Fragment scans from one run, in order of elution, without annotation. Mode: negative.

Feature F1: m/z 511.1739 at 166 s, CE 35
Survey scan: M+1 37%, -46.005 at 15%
{102.956, 169}
{118.952, 69}
{184.043, 73}
{207.836, 73}
{225.999, 175}
{228.015, 132}
{238.931, 121}
{255.232, 715}
{273.102, 122}
{315.061, 459}
{327.873, 79}
{333.072, 999}
{354.258, 74}
{364.782, 97}
{372.272, 79}
{465.169, 896}

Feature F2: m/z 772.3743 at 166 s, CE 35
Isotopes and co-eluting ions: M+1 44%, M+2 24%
{86.060, 62}
{89.021, 71}
{100.933, 266}
{113.968, 88}
{144.819, 97}
{158.975, 187}
{209.213, 116}
{247.115, 119}
{325.228, 129}
{352.876, 145}
{382.429, 153}
{430.177, 147}
{453.720, 149}
{462.285, 716}
{594.381, 999}
{620.525, 168}
{726.479, 808}

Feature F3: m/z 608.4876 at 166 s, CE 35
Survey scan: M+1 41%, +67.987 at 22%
{171.102, 426}
{209.117, 470}
{327.217, 361}
{343.764, 141}
{387.291, 153}
{463.321, 212}
{519.748, 143}
{608.489, 999}

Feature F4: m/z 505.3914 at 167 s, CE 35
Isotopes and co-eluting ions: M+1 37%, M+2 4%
{96.959, 74}
{173.406, 21}
{505.391, 999}

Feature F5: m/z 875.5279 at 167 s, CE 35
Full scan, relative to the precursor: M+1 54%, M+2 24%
{114.090, 54}
{119.981, 55}
{122.884, 52}
{135.135, 56}
{146.871, 61}
{179.839, 66}
{214.043, 73}
{224.946, 71}
{397.928, 72}
{409.081, 82}
{469.539, 84}
{492.889, 80}
{538.103, 90}
{594.875, 87}
{615.352, 200}
{645.843, 82}
{875.526, 999}

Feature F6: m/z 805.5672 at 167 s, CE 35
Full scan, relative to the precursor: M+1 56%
{103.062, 28}
{107.142, 28}
{108.039, 28}
{111.954, 28}
{130.087, 90}
{151.087, 155}
{161.878, 40}
{209.816, 36}
{323.219, 56}
{350.304, 96}
{398.367, 45}
{419.325, 64}
{502.400, 49}
{520.410, 255}
{550.421, 163}
{627.518, 731}
{759.560, 999}
{759.616, 181}

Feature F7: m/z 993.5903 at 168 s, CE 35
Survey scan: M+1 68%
{111.888, 83}
{129.848, 72}
{150.950, 95}
{161.075, 83}
{169.034, 92}
{198.246, 97}
{323.709, 107}
{377.685, 112}
{395.242, 999}
{398.754, 118}
{524.291, 134}

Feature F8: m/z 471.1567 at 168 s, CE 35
{126.826, 60}
{129.909, 53}
{139.006, 190}
{142.095, 63}
{181.909, 58}
{192.098, 59}
{217.868, 168}
{263.274, 58}
{314.271, 53}
{399.119, 78}
{443.303, 95}
{471.157, 999}

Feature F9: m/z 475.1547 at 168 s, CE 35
{101.902, 36}
{137.060, 65}
{165.055, 457}
{181.049, 33}
{186.928, 77}
{209.044, 141}
{221.866, 205}
{254.915, 56}
{302.857, 35}
{401.122, 40}
{402.844, 36}
{415.871, 37}
{429.334, 72}
{435.768, 36}
{436.533, 39}
{475.156, 999}

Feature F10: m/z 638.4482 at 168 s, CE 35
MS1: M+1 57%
{195.146, 279}
{404.997, 280}
{593.444, 999}
{595.602, 317}
{621.188, 615}

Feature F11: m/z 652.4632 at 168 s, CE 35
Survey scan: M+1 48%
{85.091, 121}
{85.094, 98}
{162.194, 81}
{209.173, 84}
{369.233, 138}
{607.460, 999}
{609.898, 113}

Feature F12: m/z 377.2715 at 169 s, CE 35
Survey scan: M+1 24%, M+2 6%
{146.961, 300}
{174.955, 999}
{242.943, 141}
{333.262, 47}

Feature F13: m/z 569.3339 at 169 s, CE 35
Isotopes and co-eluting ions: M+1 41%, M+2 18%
{171.141, 79}
{172.930, 67}
{388.397, 79}
{391.233, 465}
{392.235, 999}
{404.035, 77}
{480.298, 90}
{490.208, 72}
{524.332, 783}

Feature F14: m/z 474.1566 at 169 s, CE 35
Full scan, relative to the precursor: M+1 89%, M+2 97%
{220.867, 168}
{235.932, 38}
{251.732, 36}
{413.118, 40}
{438.385, 38}
{474.156, 999}

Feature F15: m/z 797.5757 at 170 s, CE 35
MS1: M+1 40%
{88.066, 29}
{96.959, 91}
{98.851, 25}
{114.073, 38}
{357.434, 45}
{370.421, 53}
{465.302, 999}
{493.506, 51}
{593.392, 135}
{609.385, 150}
{751.560, 97}

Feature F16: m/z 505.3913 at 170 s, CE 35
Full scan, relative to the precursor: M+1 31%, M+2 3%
{96.959, 66}
{232.922, 11}
{312.272, 7}
{441.332, 7}
{458.513, 6}
{459.340, 19}
{469.283, 14}
{505.391, 999}

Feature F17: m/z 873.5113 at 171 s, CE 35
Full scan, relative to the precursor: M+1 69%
{108.846, 495}
{126.965, 559}
{132.105, 552}
{243.995, 744}
{283.807, 816}
{509.988, 888}
{643.218, 999}

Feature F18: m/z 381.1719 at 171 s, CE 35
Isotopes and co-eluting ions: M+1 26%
{64.009, 39}
{99.925, 52}
{111.868, 37}
{115.920, 44}
{116.928, 356}
{124.839, 46}
{166.932, 43}
{376.230, 46}
{381.172, 999}

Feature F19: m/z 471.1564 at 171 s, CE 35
{96.959, 72}
{108.045, 64}
{112.985, 67}
{116.050, 134}
{128.147, 63}
{139.006, 339}
{186.124, 80}
{187.127, 67}
{207.055, 70}
{217.868, 132}
{302.947, 64}
{345.747, 70}
{361.847, 65}
{407.345, 275}
{409.465, 70}
{425.356, 425}
{443.304, 95}
{471.157, 999}

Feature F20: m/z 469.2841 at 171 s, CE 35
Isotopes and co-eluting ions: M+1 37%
{89.964, 14}
{91.032, 15}
{112.985, 50}
{116.050, 544}
{183.032, 25}
{225.930, 19}
{225.998, 25}
{228.014, 18}
{248.898, 22}
{285.067, 18}
{286.073, 87}
{315.061, 34}
{326.247, 29}
{333.072, 132}
{352.226, 330}
{423.122, 75}
{425.295, 36}
{469.284, 999}

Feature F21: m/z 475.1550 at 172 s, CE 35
{109.110, 59}
{151.030, 50}
{165.055, 130}
{186.929, 59}
{204.944, 51}
{221.866, 168}
{254.915, 109}
{475.155, 999}

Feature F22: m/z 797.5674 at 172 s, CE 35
{90.917, 98}
{202.247, 147}
{211.148, 148}
{284.919, 149}
{291.174, 175}
{296.290, 162}
{368.256, 185}
{413.003, 168}
{465.302, 999}
{522.428, 210}
{590.092, 171}
{593.392, 214}
{609.386, 241}
{751.557, 629}
{761.574, 469}

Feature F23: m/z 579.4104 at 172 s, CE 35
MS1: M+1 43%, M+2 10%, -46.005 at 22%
{102.956, 57}
{113.071, 64}
{152.141, 44}
{209.805, 44}
{210.753, 41}
{269.160, 145}
{295.176, 759}
{311.336, 50}
{448.523, 50}
{498.422, 60}
{522.610, 46}
{533.405, 999}

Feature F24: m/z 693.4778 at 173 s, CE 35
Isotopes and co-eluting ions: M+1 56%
{116.071, 72}
{166.013, 57}
{321.253, 59}
{404.326, 91}
{405.330, 164}
{421.802, 58}
{422.335, 82}
{423.339, 156}
{452.346, 78}
{453.350, 105}
{527.214, 53}
{558.271, 69}
{585.190, 53}
{630.312, 124}
{630.521, 76}
{648.341, 77}
{648.476, 999}
{648.534, 116}

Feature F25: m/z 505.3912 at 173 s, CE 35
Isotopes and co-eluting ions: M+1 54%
{90.916, 61}
{107.139, 69}
{121.034, 70}
{144.016, 76}
{164.934, 98}
{174.956, 81}
{223.221, 70}
{232.921, 100}
{300.909, 98}
{443.349, 66}
{459.341, 99}
{462.007, 72}
{469.285, 245}
{480.653, 75}
{505.391, 999}

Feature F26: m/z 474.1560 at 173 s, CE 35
{100.883, 123}
{116.156, 107}
{138.134, 106}
{201.128, 115}
{220.867, 176}
{226.178, 105}
{257.190, 105}
{381.076, 102}
{474.157, 999}

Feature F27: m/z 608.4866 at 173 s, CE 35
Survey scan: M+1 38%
{96.901, 508}
{171.102, 963}
{177.124, 493}
{208.794, 518}
{209.117, 736}
{242.288, 517}
{327.215, 999}
{354.857, 512}
{430.134, 545}
{608.488, 816}

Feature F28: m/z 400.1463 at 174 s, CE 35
{74.900, 457}
{89.005, 540}
{113.848, 581}
{129.913, 432}
{260.754, 502}
{400.146, 999}

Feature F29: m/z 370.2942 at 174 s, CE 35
{113.134, 701}
{147.176, 736}
{158.060, 999}
{183.932, 702}
{289.902, 903}
{326.090, 883}

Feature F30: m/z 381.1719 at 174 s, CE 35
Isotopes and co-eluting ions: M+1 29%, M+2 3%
{84.938, 50}
{89.057, 11}
{99.925, 128}
{100.933, 67}
{115.920, 44}
{116.928, 394}
{176.900, 29}
{215.916, 11}
{244.887, 22}
{260.121, 12}
{267.982, 11}
{337.182, 35}
{369.172, 18}
{381.172, 999}

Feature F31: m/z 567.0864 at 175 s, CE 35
{89.051, 113}
{97.962, 104}
{128.147, 114}
{140.119, 97}
{158.978, 206}
{282.994, 128}
{283.177, 640}
{299.024, 324}
{521.405, 999}

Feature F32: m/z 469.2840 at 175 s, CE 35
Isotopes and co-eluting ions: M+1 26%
{83.977, 62}
{112.985, 180}
{116.050, 431}
{124.966, 89}
{137.027, 81}
{146.817, 66}
{228.015, 79}
{315.060, 161}
{319.225, 80}
{333.072, 599}
{352.226, 337}
{396.157, 68}
{423.122, 417}
{451.037, 87}
{469.284, 999}

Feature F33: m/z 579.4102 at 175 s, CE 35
{102.956, 443}
{188.826, 299}
{191.820, 298}
{295.176, 902}
{305.268, 318}
{320.016, 345}
{429.006, 301}
{533.405, 999}

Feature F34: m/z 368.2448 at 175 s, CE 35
{156.998, 86}
{181.034, 75}
{183.050, 140}
{199.045, 314}
{224.076, 594}
{226.020, 96}
{238.091, 69}
{240.067, 65}
{251.999, 118}
{254.050, 109}
{264.035, 116}
{266.012, 115}
{268.066, 213}
{282.043, 77}
{291.911, 63}
{296.097, 550}
{324.092, 999}
{324.268, 73}

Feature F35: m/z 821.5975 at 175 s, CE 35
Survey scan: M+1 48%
{116.071, 34}
{134.140, 33}
{149.115, 31}
{151.087, 39}
{168.113, 50}
{216.903, 39}
{269.121, 43}
{277.932, 44}
{500.123, 47}
{532.446, 261}
{550.457, 238}
{556.604, 52}
{580.467, 104}
{725.516, 45}
{775.593, 999}

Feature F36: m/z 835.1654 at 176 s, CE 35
{92.861, 305}
{92.992, 287}
{109.069, 383}
{182.011, 500}
{214.003, 539}
{286.058, 519}
{357.013, 873}
{418.373, 577}
{455.261, 550}
{469.190, 675}
{671.131, 573}
{723.693, 579}
{789.604, 999}

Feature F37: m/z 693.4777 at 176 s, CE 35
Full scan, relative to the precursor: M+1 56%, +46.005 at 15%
{96.908, 90}
{113.883, 90}
{203.766, 95}
{245.094, 96}
{250.081, 100}
{305.927, 90}
{404.325, 216}
{418.341, 114}
{422.337, 126}
{591.997, 111}
{608.131, 112}
{629.325, 115}
{629.522, 186}
{647.334, 144}
{647.472, 999}
{647.533, 311}

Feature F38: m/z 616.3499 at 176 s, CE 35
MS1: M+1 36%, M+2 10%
{108.879, 47}
{110.854, 40}
{134.854, 45}
{153.121, 45}
{252.258, 43}
{375.239, 69}
{376.240, 65}
{439.737, 45}
{462.289, 43}
{463.287, 87}
{480.295, 273}
{481.298, 999}
{505.896, 44}
{555.316, 62}
{571.347, 698}
{571.466, 46}

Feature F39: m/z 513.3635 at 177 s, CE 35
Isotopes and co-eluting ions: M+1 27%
{141.103, 599}
{172.939, 668}
{189.199, 648}
{220.860, 722}
{278.022, 694}
{329.153, 686}
{335.068, 999}
{438.404, 869}
{457.327, 744}
{467.166, 961}

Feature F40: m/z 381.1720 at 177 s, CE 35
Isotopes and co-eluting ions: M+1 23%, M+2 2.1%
{84.938, 50}
{99.925, 111}
{100.933, 77}
{109.004, 12}
{115.920, 34}
{116.928, 379}
{176.900, 26}
{244.886, 23}
{337.183, 34}
{369.171, 14}
{381.172, 999}

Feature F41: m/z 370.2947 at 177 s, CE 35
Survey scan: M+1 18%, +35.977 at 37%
{64.996, 877}
{201.839, 843}
{209.968, 898}
{231.003, 999}
{270.777, 982}
{326.089, 938}

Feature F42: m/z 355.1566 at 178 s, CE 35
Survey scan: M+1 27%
{116.928, 391}
{137.849, 119}
{149.033, 108}
{156.943, 172}
{159.043, 135}
{218.834, 133}
{255.038, 135}
{256.213, 133}
{309.205, 141}
{349.177, 129}
{355.157, 999}

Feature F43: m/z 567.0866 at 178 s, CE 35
{132.121, 619}
{160.195, 579}
{169.894, 545}
{226.967, 574}
{299.025, 999}
{452.411, 624}
{453.006, 596}
{460.762, 613}
{470.997, 547}

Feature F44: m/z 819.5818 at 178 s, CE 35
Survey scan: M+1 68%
{122.151, 46}
{126.076, 41}
{143.971, 48}
{145.005, 46}
{151.087, 60}
{174.955, 78}
{186.152, 57}
{200.895, 68}
{396.847, 67}
{406.316, 68}
{479.749, 66}
{530.431, 65}
{548.441, 220}
{578.451, 107}
{587.439, 75}
{607.695, 75}
{702.175, 81}
{773.577, 999}

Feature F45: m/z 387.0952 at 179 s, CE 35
{149.009, 556}
{192.804, 619}
{196.897, 512}
{260.872, 999}
{282.272, 622}
{341.196, 741}

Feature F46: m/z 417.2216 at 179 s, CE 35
{142.034, 999}
{175.877, 823}
{245.738, 916}
{413.875, 861}

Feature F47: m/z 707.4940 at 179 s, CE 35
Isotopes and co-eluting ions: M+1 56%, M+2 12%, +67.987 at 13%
{99.101, 53}
{130.087, 81}
{166.916, 66}
{168.114, 62}
{181.118, 65}
{186.125, 100}
{220.785, 61}
{234.761, 56}
{296.751, 51}
{404.302, 59}
{404.330, 247}
{422.341, 253}
{452.352, 218}
{483.487, 67}
{587.494, 61}
{661.494, 999}

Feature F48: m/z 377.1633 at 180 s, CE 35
{104.953, 83}
{156.051, 66}
{165.153, 65}
{199.052, 67}
{203.937, 69}
{209.920, 63}
{242.844, 62}
{248.096, 63}
{253.240, 70}
{309.188, 98}
{313.219, 999}
{329.907, 75}
{331.265, 80}

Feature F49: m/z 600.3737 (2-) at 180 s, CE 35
{147.291, 254}
{147.301, 169}
{147.310, 579}
{147.319, 280}
{147.329, 267}
{147.338, 164}
{169.079, 171}
{173.409, 999}
{190.098, 169}
{298.391, 156}
{328.859, 172}
{343.052, 182}
{464.276, 180}
{466.621, 184}
{554.323, 185}
{554.368, 703}
{815.063, 178}
{1077.566, 192}

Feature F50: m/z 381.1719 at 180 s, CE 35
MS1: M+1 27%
{99.925, 168}
{100.933, 116}
{116.928, 395}
{158.023, 46}
{176.900, 95}
{244.886, 82}
{255.836, 45}
{265.048, 53}
{337.183, 63}
{381.172, 999}

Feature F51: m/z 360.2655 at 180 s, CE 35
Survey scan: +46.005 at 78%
{88.440, 137}
{173.401, 548}
{173.410, 999}
{181.018, 152}
{198.622, 167}
{226.431, 180}
{290.795, 150}

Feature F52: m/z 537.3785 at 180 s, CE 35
{72.993, 702}
{78.968, 547}
{112.985, 999}
{257.191, 538}
{418.870, 591}
{532.480, 593}

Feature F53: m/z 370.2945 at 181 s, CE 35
{85.103, 659}
{112.985, 999}
{193.814, 738}
{210.967, 740}
{226.073, 978}
{278.088, 762}
{294.337, 786}
{326.086, 674}

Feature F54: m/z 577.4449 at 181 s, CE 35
{102.865, 360}
{174.955, 370}
{245.916, 413}
{255.827, 400}
{261.136, 317}
{262.030, 450}
{290.226, 367}
{297.789, 383}
{304.913, 444}
{345.213, 323}
{464.483, 398}
{465.129, 386}
{493.176, 371}
{515.484, 690}
{544.043, 369}
{559.470, 999}
{577.442, 507}

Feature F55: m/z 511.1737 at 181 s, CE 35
{102.956, 433}
{105.984, 114}
{112.985, 135}
{152.961, 113}
{200.815, 107}
{210.266, 114}
{238.930, 188}
{255.744, 121}
{260.881, 177}
{306.859, 134}
{306.918, 150}
{315.061, 481}
{321.093, 133}
{333.072, 999}
{354.666, 125}
{465.169, 712}

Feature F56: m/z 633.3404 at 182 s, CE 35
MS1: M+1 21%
{105.101, 883}
{121.039, 779}
{237.807, 805}
{259.934, 779}
{277.737, 855}
{303.284, 999}

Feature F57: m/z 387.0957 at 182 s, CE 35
{64.980, 628}
{76.987, 700}
{148.162, 625}
{152.955, 697}
{165.040, 999}
{170.167, 740}
{174.036, 659}
{197.877, 559}
{235.066, 763}
{366.071, 659}
{372.019, 599}

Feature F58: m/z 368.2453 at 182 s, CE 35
{88.002, 97}
{120.989, 76}
{121.156, 71}
{129.855, 81}
{156.997, 88}
{183.050, 104}
{189.155, 79}
{192.041, 76}
{199.044, 290}
{199.983, 77}
{218.216, 79}
{224.076, 496}
{226.020, 89}
{264.035, 117}
{268.066, 179}
{296.097, 581}
{322.702, 73}
{324.092, 999}

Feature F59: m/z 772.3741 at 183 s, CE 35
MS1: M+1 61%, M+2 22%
{100.933, 771}
{108.957, 169}
{112.985, 220}
{114.915, 148}
{115.920, 440}
{148.858, 221}
{158.974, 999}
{398.195, 234}
{462.286, 699}
{594.381, 987}
{648.329, 307}
{726.483, 513}
{741.891, 320}

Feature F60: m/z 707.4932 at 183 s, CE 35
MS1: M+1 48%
{109.151, 145}
{115.928, 143}
{204.035, 152}
{241.880, 152}
{295.099, 176}
{418.347, 234}
{422.340, 256}
{452.348, 219}
{508.432, 160}
{661.494, 999}

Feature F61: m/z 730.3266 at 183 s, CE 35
{100.934, 609}
{115.921, 331}
{132.025, 195}
{150.010, 164}
{158.976, 691}
{164.993, 170}
{181.126, 167}
{263.318, 176}
{325.017, 174}
{462.288, 999}
{552.338, 725}
{567.322, 169}
{594.386, 599}
{684.435, 841}

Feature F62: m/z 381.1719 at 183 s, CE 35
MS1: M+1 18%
{88.936, 339}
{176.900, 444}
{179.149, 458}
{244.887, 798}
{349.674, 344}
{381.172, 999}

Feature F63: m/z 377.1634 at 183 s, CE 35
{104.953, 179}
{157.111, 93}
{210.268, 120}
{278.200, 99}
{279.232, 164}
{309.186, 105}
{313.219, 999}
{331.265, 166}

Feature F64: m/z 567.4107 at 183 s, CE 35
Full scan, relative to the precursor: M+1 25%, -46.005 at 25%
{81.893, 56}
{142.855, 65}
{158.978, 69}
{242.894, 58}
{283.177, 120}
{286.252, 55}
{316.171, 57}
{339.704, 64}
{352.080, 70}
{420.365, 54}
{521.406, 999}

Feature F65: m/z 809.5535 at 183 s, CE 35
{102.918, 229}
{117.875, 261}
{150.930, 263}
{158.864, 307}
{170.046, 312}
{179.128, 300}
{212.780, 290}
{240.965, 322}
{271.733, 351}
{324.272, 335}
{693.534, 368}
{704.158, 399}
{720.143, 404}
{773.577, 999}
{809.550, 785}

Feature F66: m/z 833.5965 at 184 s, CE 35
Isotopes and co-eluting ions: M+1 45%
{112.972, 106}
{123.006, 98}
{201.882, 137}
{269.909, 145}
{287.245, 143}
{340.415, 135}
{530.432, 172}
{548.440, 395}
{578.450, 290}
{787.592, 999}

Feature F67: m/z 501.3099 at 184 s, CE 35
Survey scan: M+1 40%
{158.159, 297}
{457.320, 767}
{473.314, 344}
{501.311, 999}

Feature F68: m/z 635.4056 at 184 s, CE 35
{80.954, 299}
{99.940, 319}
{245.858, 343}
{311.200, 666}
{363.919, 399}
{447.944, 350}
{592.627, 321}
{635.409, 999}

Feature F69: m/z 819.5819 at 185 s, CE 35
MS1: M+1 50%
{88.880, 86}
{89.944, 104}
{90.107, 100}
{108.855, 117}
{111.006, 148}
{151.087, 180}
{168.102, 191}
{227.915, 209}
{246.261, 206}
{276.694, 251}
{287.161, 214}
{426.721, 241}
{548.440, 264}
{606.897, 259}
{680.971, 246}
{773.579, 999}

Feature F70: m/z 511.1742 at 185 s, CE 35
{73.979, 132}
{102.956, 576}
{112.985, 136}
{182.978, 117}
{227.160, 191}
{228.015, 161}
{238.931, 249}
{298.858, 143}
{314.843, 129}
{315.061, 303}
{318.095, 132}
{333.072, 999}
{450.972, 139}
{452.155, 135}
{465.169, 887}
{465.388, 242}
{502.558, 120}

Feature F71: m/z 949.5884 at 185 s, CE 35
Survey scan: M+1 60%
{99.918, 445}
{100.933, 999}
{103.945, 450}
{108.916, 469}
{115.920, 666}
{120.127, 412}
{129.016, 483}
{129.022, 498}
{158.207, 553}
{234.904, 613}
{243.050, 705}
{266.315, 662}
{376.124, 823}
{720.599, 759}
{724.927, 703}
{738.006, 827}

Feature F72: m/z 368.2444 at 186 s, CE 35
{128.095, 101}
{145.114, 113}
{156.998, 219}
{165.038, 99}
{181.034, 118}
{183.050, 220}
{198.088, 108}
{199.045, 270}
{224.076, 697}
{236.041, 111}
{251.998, 155}
{264.822, 106}
{266.014, 144}
{268.066, 135}
{271.334, 120}
{296.097, 757}
{319.296, 101}
{324.092, 999}

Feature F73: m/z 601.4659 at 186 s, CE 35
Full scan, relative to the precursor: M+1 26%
{109.118, 49}
{126.134, 52}
{137.997, 46}
{269.248, 168}
{274.843, 47}
{298.875, 51}
{317.839, 54}
{342.813, 52}
{345.970, 54}
{601.467, 999}

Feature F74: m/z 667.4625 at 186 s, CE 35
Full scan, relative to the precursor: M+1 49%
{106.908, 97}
{135.995, 91}
{265.768, 84}
{406.342, 294}
{424.353, 289}
{454.364, 133}
{481.056, 96}
{498.584, 144}
{621.458, 999}

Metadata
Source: Homo sapiens
Mass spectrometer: Obitrap ID-X Tribrid
Sample: material: tibial bone; clinical group: deceased body donor; method: HILIC, negative ESI, metabolomics; decomposition stage: Skeletonised; time: 834 days post-mortem
Title: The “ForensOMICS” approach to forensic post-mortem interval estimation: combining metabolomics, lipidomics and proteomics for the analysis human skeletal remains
